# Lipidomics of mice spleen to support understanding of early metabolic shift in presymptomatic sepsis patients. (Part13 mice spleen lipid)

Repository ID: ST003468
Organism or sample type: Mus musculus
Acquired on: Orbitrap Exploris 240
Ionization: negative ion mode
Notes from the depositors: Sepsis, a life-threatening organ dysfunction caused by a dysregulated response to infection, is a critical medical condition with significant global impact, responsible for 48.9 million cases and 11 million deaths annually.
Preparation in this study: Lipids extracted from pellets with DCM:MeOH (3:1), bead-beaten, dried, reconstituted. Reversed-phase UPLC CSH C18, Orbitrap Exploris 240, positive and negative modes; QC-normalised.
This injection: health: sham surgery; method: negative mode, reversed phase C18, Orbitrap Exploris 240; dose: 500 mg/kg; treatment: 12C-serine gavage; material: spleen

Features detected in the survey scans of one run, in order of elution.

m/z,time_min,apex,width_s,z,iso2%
548.091,0.75,1.5e5,6,-,-
404.150,0.75,1.4e5,3,-,-
456.991,0.75,1.4e5,3,-,-
418.894,0.75,1.2e5,11,-,-
576.863,0.75,1.2e5,8,-,-
486.881,0.75,1.1e5,8,-,-
326.187,0.75,1.1e5,5,-,-
564.829,0.75,1.1e5,8,-,-
530.042,0.76,8.4e5,5,1,-
423.936,0.76,8.0e5,6,1,62
608.036,0.76,6.8e5,5,1,34
240.059,0.76,5.9e5,4,-,-
241.057,0.76,5.9e5,4,-,-
227.004,0.76,3.8e5,3,-,-
487.113,0.76,3.5e5,3,-,-
203.074,0.76,2.9e5,6,-,-
459.980,0.76,2.2e5,4,-,-
476.011,0.76,2.0e5,5,-,-
353.049,0.76,1.5e5,5,-,-
431.967,0.76,1.3e5,5,-,-
208.977,0.76,1.3e5,5,-,-
387.959,0.76,1.3e5,3,-,-
339.992,0.76,1.3e5,6,-,-
227.493,0.76,1.2e5,7,-,-
446.845,0.76,1.2e5,10,-,-
327.034,0.77,6.3e5,6,1,64
399.035,0.77,6.1e5,6,1,-
338.984,0.77,4.6e5,5,-,-
339.056,0.77,4.5e5,4,1,-
328.955,0.77,4.3e5,6,-,-
449.951,0.77,3.6e5,3,1,62
299.027,0.77,2.4e5,4,-,-
330.953,0.77,2.1e5,5,-,-
398.037,0.77,2.0e5,5,-,-
400.972,0.77,1.9e5,5,-,-
441.919,0.77,1.8e5,3,-,-
465.982,0.77,1.2e5,5,-,-
329.964,0.77,1.2e5,6,-,-
700.803,0.77,1.1e5,7,-,-
508.816,0.77,1.1e5,8,-,-
400.944,0.77,1.1e5,4,-,-
371.958,0.78,7.7e5,6,1,20
381.987,0.78,5.8e5,6,1,-
396.959,0.78,5.8e5,5,1,-
377.946,0.78,5.2e5,6,-,-
371.041,0.78,3.8e5,6,-,-
261.115,0.78,3.8e5,4,-,-
451.969,0.78,3.4e5,5,-,-
386.931,0.78,2.8e5,5,-,-
423.016,0.78,2.2e5,3,-,-
365.090,0.78,2.0e5,5,-,-
369.080,0.78,1.7e5,5,-,-
390.942,0.78,1.1e5,3,-,-
367.918,0.79,6.0e5,6,1,-
293.087,0.79,3.5e5,4,-,-
371.065,0.79,3.2e5,5,1,27
361.929,0.79,2.7e5,3,-,-
441.940,0.79,1.4e5,4,-,-
399.053,0.79,1.2e5,3,-,-
388.927,0.80,1.7e5,6,-,-
451.016,0.82,6.0e5,3,1,13
603.991,0.82,5.2e5,3,1,77
413.924,0.82,3.9e5,3,-,-
459.912,0.82,3.6e5,3,-,-
417.046,0.82,3.0e5,3,-,-
469.941,0.82,2.5e5,3,-,-
285.065,0.82,2.4e5,3,-,-
283.067,0.82,2.2e5,3,-,-
417.961,0.82,2.2e5,8,-,-
612.024,0.82,2.2e5,3,-,-
469.021,0.82,2.1e5,3,-,-
367.987,0.82,1.8e5,3,-,-
493.063,0.82,1.3e5,3,-,-
565.012,0.82,1.1e5,3,-,-
399.901,0.83,7.5e5,3,1,105
429.987,0.83,6.1e5,4,1,-
415.086,0.83,4.5e5,3,1,-
403.895,0.83,3.2e5,3,-,-
401.993,0.83,2.8e5,3,-,-
391.963,0.83,2.8e5,3,1,-
407.933,0.83,2.5e5,5,1,-
445.041,0.83,1.8e5,4,-,-
682.055,0.83,1.7e5,5,1,-
622.052,0.83,1.5e5,3,-,-
461.909,0.83,1.5e5,4,-,-
432.936,0.83,1.5e5,3,-,-
444.040,0.83,1.4e5,3,-,-
434.010,0.83,1.4e5,3,-,-
607.986,0.83,9.9e4,3,-,-
530.087,0.84,4.2e5,3,-,-
511.162,0.84,3.5e5,3,1,-
477.964,0.85,5.6e5,6,1,57
325.996,0.85,5.2e5,3,-,-
336.025,0.85,4.5e5,3,-,-
487.993,0.85,4.2e5,6,1,-
327.993,0.85,3.6e5,3,-,-
494.109,0.85,1.9e5,3,-,-
346.054,0.85,1.6e5,3,-,-
414.995,0.85,1.4e5,7,-,-
459.040,0.86,7.7e5,8,1,21
309.174,0.86,5.5e5,4,-,-
652.062,0.87,8.6e5,2,1,34
642.033,0.87,4.2e5,2,-,-
568.128,0.87,3.1e5,2,-,-
604.105,0.87,2.0e5,3,-,-
441.937,0.88,7.2e5,5,1,13
451.966,0.88,6.5e5,4,1,-
445.976,0.88,6.4e5,4,1,-
470.978,0.88,6.4e5,4,1,19
606.056,0.88,5.8e5,3,1,29
497.954,0.88,5.8e5,3,1,39
313.078,0.88,4.9e5,3,-,-
460.950,0.88,4.4e5,3,1,61
507.983,0.88,4.4e5,4,1,18
473.054,0.88,4.3e5,3,1,-
299.026,0.88,3.9e5,5,1,-
434.872,0.88,2.8e5,77,-,-
479.030,0.88,2.7e5,4,1,-
396.001,0.88,2.7e5,3,-,-
461.000,0.88,2.6e5,4,-,-
445.060,0.88,2.4e5,4,-,-
403.048,0.88,2.0e5,4,-,-
697.128,0.88,2.0e5,2,-,-
678.080,0.88,1.9e5,2,-,-
421.227,0.88,1.9e5,4,-,-
472.056,0.88,1.5e5,3,-,-
433.043,0.88,1.5e5,6,-,-
457.006,0.88,1.3e5,7,-,-
464.962,0.88,1.1e5,8,-,-
388.155,0.89,7.9e5,3,1,-
353.200,0.89,4.8e5,3,-,-
481.950,0.89,1.2e5,3,-,-
489.014,0.90,2.3e5,3,1,-
666.060,0.91,6.9e5,3,1,47
210.012,0.91,2.0e5,3,-,-
397.226,0.91,1.8e5,3,-,-
456.962,0.91,1.5e5,4,-,-
427.921,0.92,2.3e5,4,-,-
431.961,0.92,1.8e5,5,-,-
211.009,0.92,1.5e5,3,-,-
446.934,0.92,1.5e5,3,-,-
387.037,0.92,1.3e5,4,-,-
592.041,0.92,1.1e5,3,-,-
441.252,0.94,9.9e4,4,-,-
456.005,0.95,6.7e5,3,-,-
235.926,0.95,6.6e5,3,-,-
239.949,0.95,3.4e5,3,-,-
525.988,0.95,3.3e5,3,-,-
215.868,0.95,3.1e5,9,-,-
515.959,0.95,2.2e5,9,-,-
225.897,0.95,2.1e5,10,-,-
473.073,0.95,1.8e5,5,-,-
229.920,0.95,1.6e5,28,-,-
491.999,0.95,1.0e5,3,-,-
402.974,0.96,1.1e5,8,-,-
293.179,0.97,5.5e5,4,-,-
497.034,0.97,2.4e5,5,-,-
225.025,0.97,2.0e5,5,-,-
209.834,0.98,1.3e5,12,-,-
612.330,1.00,8.1e5,5,1,-
501.099,1.00,3.2e5,5,1,12
538.315,1.00,2.9e5,7,-,-
313.078,1.01,7.2e5,4,1,13
499.943,1.01,2.5e5,3,-,-
533.058,1.01,1.9e5,6,1,33
474.998,1.01,1.8e5,5,-,-
519.005,1.01,1.4e5,4,-,-
359.084,1.01,1.3e5,4,-,-
507.975,1.02,5.5e5,4,1,57
518.004,1.02,2.4e5,5,-,-
562.012,1.02,1.6e5,7,-,-
493.923,1.02,1.1e5,3,-,-
261.892,1.02,9.9e4,12,-,-
525.966,1.04,6.4e5,3,1,-
524.969,1.04,4.0e5,4,-,-
656.317,1.04,2.4e5,3,-,-
295.228,1.04,2.2e5,4,-,-
718.288,1.04,2.0e5,4,-,-
343.228,1.04,1.9e5,3,-,-
475.053,1.04,1.1e5,6,-,-
786.276,1.04,1.1e5,4,-,-
517.935,1.06,3.3e5,3,1,-
425.053,1.06,2.8e5,3,1,51
536.944,1.06,1.8e5,3,-,-
573.032,1.06,1.2e5,3,-,-
477.050,1.06,1.1e5,3,-,-
544.997,1.07,5.4e5,5,1,23
534.969,1.07,2.7e5,5,1,70
571.054,1.07,2.3e5,5,-,-
694.288,1.07,1.8e5,5,-,-
549.010,1.07,1.5e5,5,-,-
518.082,1.07,1.3e5,3,-,-
201.071,1.07,1.0e5,3,-,-
515.958,1.08,8.0e5,5,1,-
571.973,1.08,7.3e5,5,1,64
519.995,1.08,6.4e5,5,1,-
814.060,1.08,5.6e5,3,1,43
582.002,1.08,5.5e5,5,1,32
517.968,1.08,5.5e5,4,1,23
203.087,1.08,4.9e5,4,-,-
864.089,1.08,4.8e5,3,1,93
553.048,1.08,4.7e5,4,1,-
530.024,1.08,4.7e5,3,-,-
497.910,1.08,4.7e5,5,1,76
845.165,1.08,4.4e5,3,1,61
547.073,1.08,3.8e5,4,1,-
475.071,1.08,3.0e5,4,-,-
600.007,1.08,2.8e5,3,1,-
519.078,1.08,2.7e5,4,1,31
614.346,1.08,2.5e5,3,-,-
477.068,1.08,2.4e5,3,1,-
470.020,1.08,2.3e5,3,1,-
624.049,1.08,1.7e5,3,-,-
546.074,1.08,1.5e5,4,-,-
565.998,1.08,1.4e5,4,3,-
321.904,1.08,1.4e5,81,-,-
501.905,1.08,1.4e5,3,-,-
423.073,1.08,1.1e5,3,-,-
713.300,1.08,1.0e5,3,-,-
337.205,1.09,2.1e5,4,-,-
632.318,1.09,1.9e5,3,-,-
589.978,1.09,1.8e5,5,-,-
549.936,1.09,1.8e5,3,-,-
441.221,1.09,1.7e5,3,-,-
547.939,1.09,1.6e5,4,-,-
630.236,1.09,1.3e5,4,-,-
319.228,1.10,8.3e5,4,1,-
339.200,1.10,7.5e5,6,1,-
568.265,1.10,1.0e5,3,-,-
398.072,1.11,1.5e5,3,-,-
476.278,1.12,3.4e5,3,1,-
526.294,1.13,2.7e5,4,1,-
551.983,1.13,1.8e5,7,1,56
596.260,1.13,1.2e5,3,-,-
658.231,1.13,1.1e5,3,-,-
502.137,1.15,1.1e5,28,-,-
219.845,1.16,6.4e5,20,-,-
221.842,1.16,4.2e5,19,-,-
609.038,1.16,1.5e5,3,1,-
381.231,1.16,1.3e5,3,-,-
261.892,1.16,1.2e5,19,-,-
590.346,1.18,3.1e5,5,1,-
209.834,1.18,1.1e5,17,-,-
554.288,1.19,2.5e5,4,1,-
257.819,1.19,1.6e5,18,-,-
205.840,1.20,3.2e5,18,-,-
607.077,1.23,1.1e5,5,1,35
549.053,1.24,3.0e5,4,1,33
567.980,1.24,1.7e5,3,1,48
518.004,1.25,8.3e5,4,1,29
557.954,1.25,1.4e5,4,1,76
497.946,1.26,8.4e5,4,1,89
283.031,1.26,4.9e5,4,-,-
501.940,1.26,1.8e5,5,1,-
530.981,1.26,1.2e5,4,1,31
505.980,1.26,1.2e5,5,1,-
207.837,1.28,3.3e5,18,-,-
255.822,1.28,1.8e5,20,-,-
489.278,1.28,1.1e5,3,-,-
473.282,1.30,4.5e5,5,1,-
217.865,1.30,1.7e5,19,-,-
616.362,1.31,2.8e5,4,1,-
489.259,1.32,1.9e5,3,-,-
493.242,1.33,3.3e5,66,1,-
252.997,1.33,1.2e5,28,-,-
534.968,1.33,1.0e5,6,-,-
417.135,1.34,8.2e5,3,1,-
373.045,1.34,7.9e5,3,1,22
563.069,1.34,6.0e5,4,1,32
587.960,1.34,5.2e5,3,1,81
562.012,1.34,4.7e5,3,1,24
579.063,1.34,4.2e5,3,1,25
426.031,1.34,4.0e5,4,1,65
436.060,1.34,4.0e5,3,1,34
341.049,1.34,3.2e5,20,-,-
581.996,1.34,3.1e5,4,1,-
525.985,1.34,2.9e5,5,1,-
608.318,1.34,2.8e5,5,1,-
499.072,1.34,2.8e5,3,1,54
204.974,1.34,1.7e5,20,-,-
544.997,1.34,1.6e5,6,-,-
591.954,1.34,1.4e5,4,1,-
463.095,1.34,1.4e5,3,-,-
446.088,1.34,1.2e5,3,-,-
530.024,1.34,1.1e5,5,-,-
254.957,1.34,1.1e5,30,-,-
904.111,1.34,9.8e4,3,-,-
256.955,1.35,7.5e5,68,-,-
670.288,1.35,2.8e5,4,1,-
515.956,1.35,2.7e5,6,1,-
571.970,1.35,2.7e5,5,1,65
298.047,1.35,2.7e5,7,-,-
299.002,1.35,2.6e5,32,-,-
480.309,1.35,2.2e5,4,1,-
597.989,1.35,2.1e5,3,1,43
299.044,1.35,1.7e5,7,-,-
738.275,1.35,1.5e5,4,-,-
592.022,1.35,1.4e5,3,1,-
742.182,1.35,1.1e5,3,-,-
553.047,1.35,1.1e5,5,1,-
676.305,1.35,1.0e5,3,-,-
528.309,1.37,4.8e5,4,1,17
549.017,1.37,2.0e5,4,1,-
567.942,1.37,1.2e5,3,-,-
581.958,1.38,4.9e5,3,1,54
591.986,1.38,2.1e5,3,-,-
571.930,1.38,2.0e5,3,-,-
573.926,1.38,1.7e5,2,-,-
493.133,1.38,1.3e5,3,-,-
640.016,1.41,2.4e5,5,-,-
902.131,1.41,2.2e5,3,1,86
225.008,1.41,2.0e5,3,-,-
447.064,1.41,1.8e5,5,-,-
688.039,1.41,1.7e5,5,1,59
703.348,1.41,1.2e5,6,-,-
452.278,1.42,8.5e5,4,1,-
621.092,1.42,6.8e5,5,1,31
627.067,1.42,6.6e5,5,1,43
203.087,1.42,6.5e5,4,-,-
497.093,1.42,5.7e5,4,1,44
463.095,1.42,5.3e5,3,1,19
656.020,1.42,5.1e5,5,1,42
619.016,1.42,5.0e5,6,1,26
241.056,1.42,4.0e5,3,-,-
549.090,1.42,3.9e5,5,1,93
593.097,1.42,3.6e5,5,-,-
203.074,1.42,3.2e5,3,-,-
625.953,1.42,3.1e5,6,1,-
604.042,1.42,3.0e5,5,-,-
663.997,1.42,3.0e5,5,1,58
975.157,1.42,2.9e5,3,-,-
609.988,1.42,2.6e5,6,-,-
590.042,1.42,2.5e5,4,-,-
620.093,1.42,2.3e5,4,-,-
487.112,1.42,2.3e5,3,-,-
572.384,1.42,2.1e5,4,-,-
641.377,1.42,2.0e5,5,-,-
629.989,1.42,1.9e5,5,1,87
675.026,1.42,1.8e5,4,-,-
733.046,1.42,1.6e5,3,-,-
592.361,1.42,1.5e5,3,-,-
595.096,1.42,1.5e5,5,-,-
448.064,1.42,1.2e5,4,-,-
1035.132,1.42,1.1e5,5,-,-
592.100,1.42,1.1e5,4,-,-
669.114,1.42,1.0e5,4,-,-
882.279,1.42,9.8e4,5,-,-
594.014,1.43,6.6e5,6,1,-
224.027,1.43,6.6e5,3,-,-
621.957,1.43,5.1e5,5,1,-
645.073,1.43,5.1e5,6,1,31
240.059,1.43,4.6e5,4,-,-
583.985,1.43,4.2e5,5,1,-
225.025,1.43,3.9e5,3,-,-
594.098,1.43,2.3e5,5,-,-
509.100,1.43,2.1e5,5,-,-
674.026,1.43,2.1e5,6,-,-
974.156,1.43,2.1e5,3,-,-
544.039,1.43,1.7e5,4,-,-
1010.132,1.43,1.6e5,3,-,-
201.071,1.43,1.4e5,5,-,-
507.121,1.43,1.2e5,3,-,-
650.046,1.43,1.1e5,5,-,-
610.985,1.44,3.7e5,6,1,-
605.044,1.44,2.0e5,5,-,-
623.955,1.45,6.3e5,6,1,-
608.987,1.45,5.3e5,6,-,-
556.304,1.45,5.0e5,4,1,-
623.029,1.45,1.2e5,5,-,-
678.978,1.48,8.5e5,3,1,-
485.338,1.48,6.0e5,4,-,-
478.294,1.48,5.2e5,5,1,-
677.981,1.48,2.0e5,3,-,-
417.207,1.50,2.6e5,3,1,-
447.064,1.50,2.5e5,4,1,22
436.132,1.50,1.3e5,4,-,-
489.209,1.50,1.2e5,4,-,-
485.086,1.50,1.1e5,4,-,-
462.080,1.52,8.2e5,4,1,93
563.033,1.52,7.5e5,5,1,28
581.957,1.52,5.0e5,5,1,59
591.987,1.52,3.2e5,3,1,28
225.008,1.52,2.4e5,3,-,-
466.074,1.52,2.4e5,4,1,-
430.096,1.52,1.5e5,4,-,-
252.997,1.52,1.1e5,31,-,-
592.362,1.53,1.5e5,4,1,-
637.052,1.53,1.4e5,4,1,27
571.929,1.53,1.4e5,5,1,85
341.049,1.54,3.0e5,33,-,-
609.059,1.54,1.3e5,3,1,39
655.062,1.57,2.9e5,4,1,35
673.987,1.57,1.4e5,4,1,65
663.958,1.57,1.2e5,5,1,87
502.137,1.58,1.6e5,29,-,-
504.134,1.59,1.0e5,29,1,20
436.283,1.62,5.8e5,5,1,3
219.175,1.65,3.7e5,5,1,-
234.761,1.65,1.0e5,41,-,-
691.953,1.67,2.2e5,4,1,101
